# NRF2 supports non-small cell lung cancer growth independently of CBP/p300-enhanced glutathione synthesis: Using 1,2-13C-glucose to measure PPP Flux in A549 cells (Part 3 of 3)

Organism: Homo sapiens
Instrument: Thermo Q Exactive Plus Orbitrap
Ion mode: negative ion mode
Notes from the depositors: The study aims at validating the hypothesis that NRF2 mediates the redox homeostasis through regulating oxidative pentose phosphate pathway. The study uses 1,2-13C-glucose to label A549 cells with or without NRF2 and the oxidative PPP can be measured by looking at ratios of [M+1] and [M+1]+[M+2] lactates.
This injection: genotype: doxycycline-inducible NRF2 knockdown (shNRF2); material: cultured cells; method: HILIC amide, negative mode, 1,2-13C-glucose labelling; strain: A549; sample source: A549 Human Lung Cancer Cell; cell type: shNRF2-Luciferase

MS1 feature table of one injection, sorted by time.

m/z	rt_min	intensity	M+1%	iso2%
422.891	4.00	3.2e6	-	-
451.926	4.00	2.9e6	-	-
632.861	4.00	2.5e6	-	-
437.910	4.00	1.5e6	-	-
242.950	4.00	1.1e6	-	-
326.912	4.00	1.0e6	-	-
744.854	4.00	8.9e5	-	-
117.048	4.00	8.6e5	-	-
355.946	4.00	8.0e5	-	-
202.996	4.00	5.5e5	-	-
134.942	4.00	5.0e5	-	-
440.903	4.00	4.5e5	-	-
549.903	4.00	1.1e6	-	-
144.978	4.00	9.8e5	-	-
453.924	4.00	8.2e5	-	-
156.999	4.01	8.0e5	-	-
156.928	4.02	1.9e6	-	-
454.918	4.02	7.0e5	-	-
630.903	4.02	5.1e5	-	-
61.017	4.02	3.6e6	-	-
616.887	4.02	4.0e5	-	-
135.029	4.03	1.0e6	-	-
420.933	4.03	1.2e6	15	-
224.978	4.03	7.0e5	-	-
61.017	4.04	4.0e6	-	-
336.971	4.04	2.6e6	15	-
105.018	4.04	2.5e6	-	-
157.054	4.04	2.2e6	-	-
434.948	4.04	2.1e6	16	22
532.925	4.04	9.0e5	15	-
518.910	4.04	5.8e5	-	-
238.994	4.04	1.8e6	-	-
322.956	4.04	1.3e6	12	19
156.985	4.04	1.2e6	-	-
233.007	4.07	1.2e6	8	-
130.086	4.08	3.8e6	-	-
181.071	4.08	7.9e5	11	-
135.050	4.08	4.6e5	-	-
180.033	4.08	1.0e6	-	-
182.056	4.08	5.4e5	12	-
139.050	4.08	4.6e5	-	-
181.028	4.08	1.2e6	6	5
91.030	4.09	4.1e6	-	-
128.959	4.09	1.9e6	-	-
112.984	4.09	1.6e6	-	-
218.991	4.09	7.0e5	-	-
130.086	4.10	3.9e6	-	-
309.023	4.10	2.0e6	11	7
138.039	4.10	6.5e5	-	-
159.040	4.10	5.4e5	-	-
129.055	4.10	4.4e5	-	-
279.013	4.10	4.3e5	-	-
105.018	4.11	4.9e6	3	2
203.017	4.11	2.5e6	8	-
195.033	4.11	7.6e5	-	-
125.017	4.11	6.7e5	-	-
117.018	4.11	6.5e5	-	-
130.086	4.11	3.7e6	-	-
217.033	4.11	2.0e6	-	-
155.001	4.11	1.3e6	-	-
177.040	4.11	7.8e5	-	-
73.028	4.11	5.3e5	-	-
136.032	4.12	5.2e6	17	16
87.008	4.12	1.0e6	7	8
72.992	4.12	6.2e5	-	-
247.043	4.12	5.0e5	-	-
168.989	4.12	4.6e6	-	-
114.935	4.12	1.8e6	-	-
212.979	4.12	1.4e6	-	-
119.016	4.12	1.3e6	-	-
263.039	4.12	8.2e5	9	-
235.981	4.12	4.3e5	-	-
102.055	4.13	2.9e6	6	-
293.049	4.13	2.7e6	13	-
231.012	4.13	6.0e5	-	-
117.018	4.13	5.8e5	-	-
172.957	4.13	5.1e5	-	-
220.007	4.13	1.3e6	7	-
255.233	4.13	1.1e6	-	-
283.264	4.13	7.8e5	-	-
123.901	4.14	1.6e6	-	-
75.008	4.14	1.4e6	-	-
124.006	4.14	9.5e5	-	-
125.899	4.14	5.6e5	14	28
128.034	4.14	4.7e5	-	-
163.024	4.14	4.2e5	-	-
144.029	4.14	4.1e5	-	-
217.003	4.14	3.9e5	-	-
102.055	4.14	3.7e6	-	-
61.987	4.14	7.4e5	-	-
135.025	4.14	5.4e5	-	-
65.013	4.15	1.9e6	-	-
117.018	4.15	5.7e5	-	-
149.045	4.15	2.3e6	-	-
116.933	4.15	8.4e5	-	-
135.970	4.15	4.0e5	-	-
152.055	4.15	4.0e5	-	-
150.048	4.16	9.0e5	-	-
130.086	4.16	3.4e6	-	-
171.040	4.16	6.2e5	-	-
211.082	4.16	5.2e5	-	-
184.058	4.16	4.9e5	-	-
179.037	4.16	4.7e5	-	-
120.011	4.16	3.9e5	15	-
221.030	4.17	4.5e5	-	-
167.020	4.17	2.1e6	6	-
233.007	4.17	7.9e5	15	-
200.033	4.18	4.0e5	-	-
61.017	4.18	4.5e6	-	-
144.972	4.18	2.9e6	-	-
422.891	4.19	5.3e5	-	-
338.929	4.19	4.9e6	9	19
128.959	4.19	3.6e6	-	-
436.907	4.19	2.7e6	12	31
548.899	4.19	1.9e6	15	30
240.952	4.19	1.6e6	-	-
534.884	4.19	9.6e5	10	38
646.877	4.19	6.7e5	-	-
132.945	4.19	6.0e5	-	-
632.861	4.19	4.4e5	-	-
89.023	4.19	5.2e6	-	-
245.043	4.19	1.6e6	-	-
247.050	4.19	8.3e5	-	-
324.914	4.19	8.0e5	-	-
630.903	4.19	7.0e5	15	-
322.955	4.20	3.6e6	9	14
420.933	4.20	2.8e6	8	24
532.925	4.20	2.1e6	-	-
518.910	4.20	1.1e6	-	-
534.923	4.20	5.7e5	15	-
406.917	4.20	5.6e5	-	-
308.940	4.20	5.5e5	-	-
600.913	4.20	4.0e5	-	-
404.959	4.21	4.4e6	-	-
516.951	4.21	3.1e6	-	-
224.978	4.21	2.1e6	5	10
598.955	4.21	1.9e6	-	-
502.936	4.21	1.4e6	-	-
584.939	4.21	1.1e6	-	-
390.943	4.21	7.7e5	-	-
614.928	4.21	7.6e5	-	-
406.957	4.21	4.9e5	-	-
582.981	4.21	4.0e6	17	18
486.962	4.21	2.5e6	-	-
568.965	4.21	2.1e6	-	-
680.958	4.21	1.0e6	-	-
292.966	4.21	8.9e5	-	-
664.984	4.21	2.0e6	15	22
456.972	4.21	1.2e6	-	-
374.969	4.21	1.1e6	-	-
650.968	4.21	1.0e6	-	-
634.994	4.22	2.9e6	21	14
538.976	4.22	9.8e5	-	-
746.988	4.22	8.1e5	-	-
118.968	4.22	7.7e5	-	-
262.976	4.22	4.5e5	-	-
276.992	4.22	5.3e6	10	-
552.991	4.22	5.0e6	17	8
116.971	4.22	2.3e6	-	-
813.016	4.22	7.7e5	-	-
63.002	4.22	6.8e5	-	-
620.979	4.22	6.5e5	-	-
171.027	4.22	6.4e5	-	-
799.002	4.22	4.3e5	-	-
731.013	4.23	3.8e6	20	10
217.033	4.23	1.7e6	-	-
716.998	4.23	1.2e6	-	-
196.059	4.23	5.2e5	-	-
198.074	4.23	4.6e5	-	-
426.982	4.23	4.0e5	-	-
225.024	4.23	1.9e6	-	-
304.856	4.23	4.9e5	-	-
249.977	4.23	4.4e5	-	-
222.915	4.23	4.2e5	-	-
141.007	4.24	1.5e6	-	-
534.002	4.24	8.1e5	-	-
682.035	4.24	1.9e6	-	-
422.010	4.24	1.6e6	-	-
504.013	4.24	1.3e6	-	-
451.999	4.24	7.6e5	-	-
109.985	4.24	4.6e5	-	-
294.983	4.24	4.2e5	-	-
344.980	4.24	4.2e5	-	-
600.032	4.25	3.7e6	18	-
175.999	4.25	2.6e6	-	-
340.007	4.25	1.8e6	-	-
194.988	4.25	1.5e6	-	-
239.014	4.25	1.3e6	-	-
63.961	4.25	1.3e6	-	-
586.016	4.25	1.0e6	-	-
124.006	4.25	8.1e5	-	-
258.003	4.25	7.4e5	-	-
223.126	4.25	7.2e5	-	-
143.023	4.25	4.2e5	-	-
440.998	4.25	4.9e6	14	-
687.008	4.25	1.2e6	-	-
305.194	4.25	1.1e6	-	-
145.965	4.25	1.1e6	-	-
387.270	4.25	1.0e6	-	-
764.038	4.25	7.1e5	-	-
